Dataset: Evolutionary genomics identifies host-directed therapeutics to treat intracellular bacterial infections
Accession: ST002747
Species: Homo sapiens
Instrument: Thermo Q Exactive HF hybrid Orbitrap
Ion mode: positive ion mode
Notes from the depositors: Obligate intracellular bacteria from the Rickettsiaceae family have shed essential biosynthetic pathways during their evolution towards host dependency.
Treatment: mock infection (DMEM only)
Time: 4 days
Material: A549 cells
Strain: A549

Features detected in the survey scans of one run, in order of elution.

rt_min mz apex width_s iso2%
5.95 796.621 2.1e8 6 14
5.95 1464.173 4.5e7 4 -
5.95 1514.182 1.6e7 6 -
5.95 823.640 1.4e7 6 -
5.95 836.616 1.8e7 5 -
5.97 720.590 1.3e9 5 11
5.97 794.606 1.2e8 5 -
5.97 1490.190 3.3e7 4 -
5.97 1440.174 3.2e7 4 45
5.97 776.607 2.2e7 12 -
5.97 1532.199 1.4e7 8 -
5.97 537.535 1.4e7 7 -
5.99 1466.188 5.7e7 5 45
6.00 800.616 7.7e7 10 -
6.01 776.558 6.7e7 5 -
6.01 1516.204 2.1e7 9 -
6.02 1558.214 1.4e7 7 49
6.03 1492.205 1.3e8 5 44
6.03 663.454 1.0e8 5 11
6.03 680.480 9.1e7 5 11
6.03 764.574 5.5e7 5 16
6.03 750.558 5.1e7 5 -
6.03 1472.143 4.3e7 4 46
6.03 801.619 3.8e7 10 6
6.03 1409.052 1.2e7 5 44
6.03 746.606 2.6e9 7 13
6.03 726.543 2.8e8 5 13
6.05 756.554 1.5e7 5 -
6.06 1498.157 1.8e7 6 54
6.08 1518.220 6.3e7 6 43
6.08 1542.221 2.1e7 5 -
6.09 784.621 2.2e7 6 -
6.09 732.591 1.2e7 5 -
6.10 772.621 1.1e9 7 13
6.10 796.621 2.6e8 5 -
6.10 822.637 5.4e7 5 18
6.10 1568.236 1.7e7 4 49
6.11 1544.234 3.6e7 5 46
6.13 848.653 1.4e7 5 15
6.14 826.632 2.0e7 7 -
6.14 794.569 1.8e7 5 -
6.14 1474.159 1.8e7 4 52
6.14 782.606 1.3e7 5 -
6.14 759.608 1.2e7 5 -
6.16 702.543 4.0e8 5 12
6.16 734.606 5.1e7 5 12
6.16 732.554 2.3e7 6 -
6.16 864.647 2.0e7 10 -
6.16 1404.080 1.9e7 5 48
6.18 812.616 3.3e8 5 -
6.18 838.632 7.7e7 14 17
6.18 1454.094 2.8e7 5 48
6.18 733.557 1.2e7 6 -
6.18 798.636 1.3e8 6 12
6.20 752.559 3.7e8 5 14
6.20 785.654 7.8e7 5 14
6.20 1514.151 1.8e7 5 -
6.20 1504.107 1.5e7 4 58
6.21 759.638 4.6e7 5 -
6.21 778.574 1.9e7 6 17
6.21 1524.187 1.4e7 6 54
6.22 762.601 6.1e8 5 12
6.22 728.559 1.1e8 7 13
6.22 770.569 4.6e7 9 16
6.22 820.621 1.5e7 5 -
6.23 1540.166 1.8e7 4 -
6.24 1560.231 1.2e7 6 54
6.25 1550.209 4.0e7 3 47
6.25 784.621 1.7e7 5 -
6.25 758.605 3.5e7 6 -
6.25 1516.165 1.6e7 10 -
6.25 705.562 1.1e7 5 -
6.28 788.616 2.9e9 7 -
6.28 791.625 8.2e7 7 -
6.28 812.672 8.1e7 6 -
6.28 818.591 1.4e7 13 -
6.29 301.792 1.6e7 3 -
6.30 1576.225 1.5e8 6 52
6.30 790.622 4.0e8 7 -
6.34 1558.178 3.0e7 4 56
6.36 740.559 1.7e7 5 -
6.36 796.584 2.2e7 5 18
6.37 770.570 3.6e8 5 13
6.37 1540.131 1.9e7 3 53
6.37 1584.195 1.4e7 5 46
6.38 814.632 7.6e8 8 14
6.38 760.621 8.8e7 5 11
6.38 844.606 2.4e7 10 15
6.38 784.621 1.2e7 6 -
6.39 584.525 3.5e7 4 9
6.40 798.637 2.6e8 5 14
6.40 773.624 3.9e7 5 -
6.40 524.540 2.6e7 4 10
6.42 772.621 7.8e7 5 -
6.42 660.556 2.2e7 6 -
6.42 824.652 7.9e7 7 13
6.42 720.554 3.7e7 5 10
6.42 776.616 2.3e7 6 13
6.45 778.575 4.1e7 5 -
6.45 811.669 1.7e8 6 14
6.45 822.636 3.4e7 12 -
6.45 566.551 1.5e7 4 9
6.46 796.621 1.8e8 5 -
6.47 610.541 7.1e7 8 10
6.48 786.637 3.1e7 10 -
6.49 840.647 1.3e8 10 15
6.49 785.654 3.4e7 5 -
6.50 746.570 6.3e8 5 12
6.50 754.574 9.9e7 6 -
6.50 802.632 4.4e7 13 14
6.50 605.550 1.9e7 5 10
6.51 1492.131 5.7e7 4 44
6.51 1500.136 1.7e7 4 46
6.51 799.670 1.4e8 5 16
6.53 848.653 1.6e7 6 -
6.54 746.605 8.0e7 5 -
6.54 831.695 1.4e7 5 13
6.55 867.666 1.6e7 13 8
6.56 798.637 2.2e8 5 -
6.57 636.556 1.7e7 7 -
6.58 772.622 6.5e8 6 -
6.58 799.639 1.0e8 5 -
6.58 866.663 2.8e7 13 -
6.58 822.600 1.3e7 6 -
6.58 1265.846 1.2e7 5 33
6.60 1544.236 1.7e7 4 87
6.62 1520.237 2.3e7 4 83
6.63 748.622 6.2e8 5 13
6.63 1496.236 1.3e7 4 57
6.65 828.648 2.2e7 7 -
6.65 799.671 1.8e7 4 -
6.66 1523.254 1.5e7 5 20
6.67 780.590 2.8e7 13 -
6.67 803.665 2.4e7 5 16
6.68 754.575 1.8e8 5 13
6.68 565.567 4.5e7 6 8
6.68 666.687 1.6e7 6 13
6.68 652.672 1.5e7 6 -
6.69 1528.205 1.4e7 5 53
6.70 1548.267 2.3e7 5 49
6.71 774.637 8.7e8 6 14
6.73 796.619 2.0e7 6 -
6.75 892.679 1.7e7 6 -
6.76 824.653 3.4e7 7 -
6.76 829.681 3.0e7 6 16
6.76 850.668 1.9e7 6 20
6.77 644.561 5.7e7 5 10
6.77 627.535 1.8e7 4 12
6.79 670.577 1.4e7 4 15
6.80 800.653 2.5e8 6 14
6.80 835.666 1.7e7 8 -
6.83 730.575 1.3e8 6 13
6.84 1543.252 1.8e7 5 55
6.84 798.601 1.8e7 6 -
6.87 813.685 1.5e9 6 15
6.89 787.669 3.8e8 6 14
6.89 636.556 1.4e7 5 12
6.90 790.632 3.2e7 5 13
6.92 872.638 1.7e7 8 16
6.92 548.504 1.3e8 4 8
6.92 475.415 1.4e7 3 -
6.93 816.648 2.1e8 7 14
6.93 839.700 5.5e7 6 16
6.93 846.622 2.1e7 6 -
6.93 824.653 2.1e7 6 -
6.94 756.590 3.2e7 7 -
6.94 829.679 1.4e7 6 -
6.98 842.664 1.9e8 7 16
7.01 646.577 1.9e7 4 9
7.02 868.679 7.4e7 8 17
7.02 788.652 1.3e7 7 -
7.04 612.557 1.3e8 5 9
7.05 826.671 5.0e7 13 14
7.05 617.512 3.8e7 6 9
7.07 662.572 1.9e8 5 11
7.07 667.527 2.9e7 5 11
7.07 339.289 1.9e7 6 -
7.07 815.700 1.1e8 6 -
7.07 817.707 1.6e7 5 -
7.08 638.572 1.3e8 5 11
7.09 816.703 5.6e7 6 -
7.11 643.527 2.4e7 8 -
7.12 789.685 3.6e7 6 14
7.13 810.682 3.6e7 6 15
7.15 774.601 1.2e7 9 -
7.16 782.606 2.3e7 6 15
7.16 784.667 1.4e7 6 16
7.18 827.702 6.4e7 5 16
7.18 800.617 2.1e7 9 12
7.18 894.695 1.5e7 9 19
7.18 850.632 1.2e7 5 17
7.21 801.686 1.7e8 5 15
7.21 852.684 1.1e7 6 -
7.22 646.614 3.1e7 5 13
7.23 800.654 3.9e7 7 -
7.24 826.670 2.4e7 8 -
7.31 776.653 3.7e7 5 13
7.31 814.677 1.9e7 5 -
7.32 831.695 7.5e7 5 16
7.35 802.669 1.5e8 6 15
7.35 828.683 4.3e7 7 14
7.38 664.588 3.2e7 6 11
7.38 646.614 1.4e7 6 12
7.38 593.598 1.2e7 6 9
7.40 669.543 1.5e7 6 11
7.42 822.674 2.0e7 7 13
7.45 672.593 1.2e7 5 14
7.49 758.606 2.0e7 6 -
7.49 841.716 1.5e8 5 17
7.52 844.679 8.2e7 8 18
7.55 815.701 1.3e9 6 15
7.56 837.682 3.1e7 7 15
7.58 870.695 1.7e8 6 16
7.58 664.588 1.6e8 5 12
7.58 341.305 1.1e7 5 -
7.59 896.710 6.0e7 6 19
7.59 669.543 2.2e7 3 12
7.60 555.535 1.4e7 3 7
7.63 828.692 1.7e8 5 17
7.63 810.682 3.0e7 5 17
7.65 581.551 2.7e7 5 8
7.65 603.533 1.8e7 5 -
7.65 598.577 1.4e7 5 10
7.66 850.674 1.6e7 6 -
7.71 640.588 2.5e7 6 10
7.71 645.543 1.8e7 5 10
7.76 817.716 2.9e7 6 16
7.76 670.611 2.2e7 6 13
7.76 828.648 1.3e7 7 16
7.77 648.629 1.1e8 6 12
7.77 630.619 3.3e7 6 -
7.80 812.698 4.7e7 6 16
7.80 666.603 1.7e7 10 -
7.82 622.614 2.8e7 6 10
7.82 632.634 2.3e7 6 11
7.82 834.680 1.4e7 7 18
7.84 829.719 2.8e7 5 16
7.84 854.701 1.2e7 6 -
7.97 830.700 1.7e7 7 17
8.13 872.711 2.8e7 11 18
8.14 666.640 3.5e7 5 12
8.14 648.629 1.6e7 9 -
8.14 636.629 1.6e7 5 9
8.15 688.622 1.4e7 6 12
8.17 898.727 5.3e7 5 18
8.17 843.732 2.8e7 5 -
8.40 676.660 1.7e7 5 12
8.45 650.645 1.1e8 5 11
8.45 632.634 3.5e7 5 -
8.45 751.765 1.2e7 6 16
8.46 672.627 3.6e7 6 11
8.46 634.650 2.2e7 10 11
8.78 900.742 1.5e7 6 18
9.00 636.666 2.2e7 5 10
9.18 1364.960 1.9e7 6 34
9.19 764.676 1.7e7 9 16
9.21 1390.976 8.7e7 7 39
9.24 790.692 2.4e7 12 18
9.28 1416.990 5.5e7 7 40
9.38 1443.006 2.1e7 7 42
9.40 866.723 2.3e7 8 -
9.42 816.708 1.5e7 22 -
9.48 892.739 3.1e7 12 -
9.52 885.672 1.2e7 5 23
9.52 908.749 1.2e7 6 21
9.54 950.796 1.8e7 5 26
9.54 964.811 1.6e7 5 -
9.55 880.718 3.8e8 5 21
9.55 863.691 3.8e7 5 23
9.55 1392.991 3.5e7 7 42
9.59 842.723 2.2e7 11 -
9.59 918.754 2.2e7 14 -
9.60 1419.006 1.7e8 8 41
9.60 1401.979 1.7e7 8 40
9.60 968.770 1.3e7 5 -
9.61 1423.957 1.2e7 8 46
9.61 766.692 5.8e7 7 16
9.63 994.786 1.3e7 6 34
9.67 792.708 1.6e8 9 17
9.67 862.786 1.8e7 9 18
9.68 1445.021 8.5e7 7 42
9.68 876.801 1.5e7 11 -
9.72 888.802 1.9e7 12 -
9.73 902.817 1.9e7 11 24
9.73 818.723 2.0e8 11 18
9.76 1471.037 2.9e7 8 44
9.81 1433.022 2.3e7 6 46
9.83 868.739 3.4e7 6 -
9.87 895.758 7.8e7 9 -
9.90 894.755 1.2e8 9 -
9.93 920.770 1.6e8 9 -
9.94 1421.022 3.8e7 7 -
9.95 806.723 1.5e7 11 -
9.95 990.849 1.3e7 7 -
9.96 844.739 1.2e8 19 -
9.96 1422.025 3.2e7 7 17
9.98 946.786 5.2e7 8 -
9.98 832.739 2.6e7 9 -
9.98 1430.010 1.4e7 7 -
9.99 1447.037 1.5e8 8 44
9.99 940.833 1.1e7 8 -
10.01 870.755 1.2e8 9 -
10.03 858.754 1.7e7 15 -
10.05 1473.053 4.0e7 7 47
10.05 768.708 2.6e7 5 15
10.07 896.770 7.3e7 21 -
10.10 794.723 1.9e8 8 16
10.10 864.802 2.4e7 7 18
10.10 878.816 1.9e7 8 20
10.13 820.739 5.5e8 9 18
10.13 825.694 1.2e7 10 21
10.14 904.832 4.0e7 10 -
10.15 890.817 5.2e7 9 21
10.15 972.801 1.3e7 14 -
10.18 916.833 4.8e7 11 -
10.18 846.755 6.4e8 11 19
10.18 930.848 4.0e7 11 24
10.20 917.836 3.3e7 11 -
10.22 954.792 1.7e7 5 -
10.22 851.710 1.6e7 10 -
10.25 957.867 1.5e7 16 -
10.26 872.770 3.2e8 16 -
10.28 942.849 2.4e7 15 -
10.28 956.863 2.1e7 16 -
10.28 1423.037 1.6e7 6 41
10.31 922.786 2.4e8 6 -
10.31 1449.052 1.8e7 8 46
10.31 943.852 1.6e7 16 -
10.31 1006.879 1.3e7 5 -
10.31 992.864 1.2e7 6 -
10.34 948.801 1.8e8 7 -
10.34 808.739 1.7e7 8 17
10.34 1475.069 4.9e7 7 42
10.35 834.755 5.4e7 9 17
10.39 974.817 2.1e7 10 -
10.39 860.770 6.0e7 10 -
10.42 861.774 3.6e7 10 -
10.43 898.786 2.1e8 12 -
10.43 982.879 1.4e7 10 24
10.44 854.761 2.4e7 5 21
10.44 968.864 1.3e7 12 40
10.47 924.801 1.3e8 9 -
10.47 880.776 7.5e7 7 20
10.47 886.785 3.3e7 11 -
10.50 829.798 6.7e7 5 18
10.50 796.739 4.5e7 5 17
10.50 906.791 2.6e7 8 -
10.52 892.833 4.2e7 7 24
10.52 906.847 3.2e7 8 22
10.52 822.755 4.8e8 7 18
10.53 549.488 1.9e7 7 -
10.53 853.726 1.8e7 9 -
10.56 848.770 1.1e9 9 19
10.56 932.863 6.1e7 10 24
10.56 890.802 1.3e7 8 -
10.57 918.848 8.5e7 10 24
10.57 904.833 1.6e7 10 -
10.57 575.503 1.5e7 9 -
10.58 851.780 4.9e7 8 -
10.59 874.786 9.8e8 10 21
10.59 915.812 1.8e7 8 25
10.61 944.864 7.2e7 10 25
10.61 912.802 1.6e7 15 -
10.62 958.879 5.4e7 11 26
10.62 930.848 1.3e7 11 -
10.66 879.742 1.6e7 14 17
10.67 900.802 4.0e8 14 -
10.67 984.895 2.3e7 15 -
10.69 970.880 2.7e7 13 -
10.70 905.757 1.2e7 13 -
10.74 950.817 6.2e7 20 -
10.74 836.771 3.7e7 8 18
10.74 976.832 3.3e7 16 -
10.74 863.790 5.5e7 9 -
10.74 806.760 3.1e7 9 -
10.74 906.795 1.7e7 6 -
10.77 862.786 9.0e7 9 -
10.77 864.793 2.0e7 8 5
10.77 907.797 1.3e7 6 -
10.77 833.779 1.7e7 10 -
10.79 832.776 2.9e7 10 -
10.81 926.817 2.4e8 11 -
10.81 888.802 8.1e7 10 -
10.81 996.895 1.3e7 12 -
10.81 1010.911 1.3e7 11 29
10.83 954.839 2.4e7 10 -
10.85 882.792 1.0e8 6 -
10.85 952.832 1.0e8 10 -
10.85 934.822 3.4e7 7 30
10.86 908.807 1.5e8 6 25
10.87 883.795 7.0e7 6 -
10.88 978.846 4.4e7 7 -
10.88 914.816 3.4e7 10 -
10.90 1004.863 1.5e7 19 -
10.91 940.832 1.6e7 11 -
10.92 920.864 5.0e7 6 22
10.92 825.774 2.1e7 6 7
10.93 934.878 3.8e7 6 24
10.93 853.796 2.3e7 7 -
10.95 960.895 6.1e7 9 -
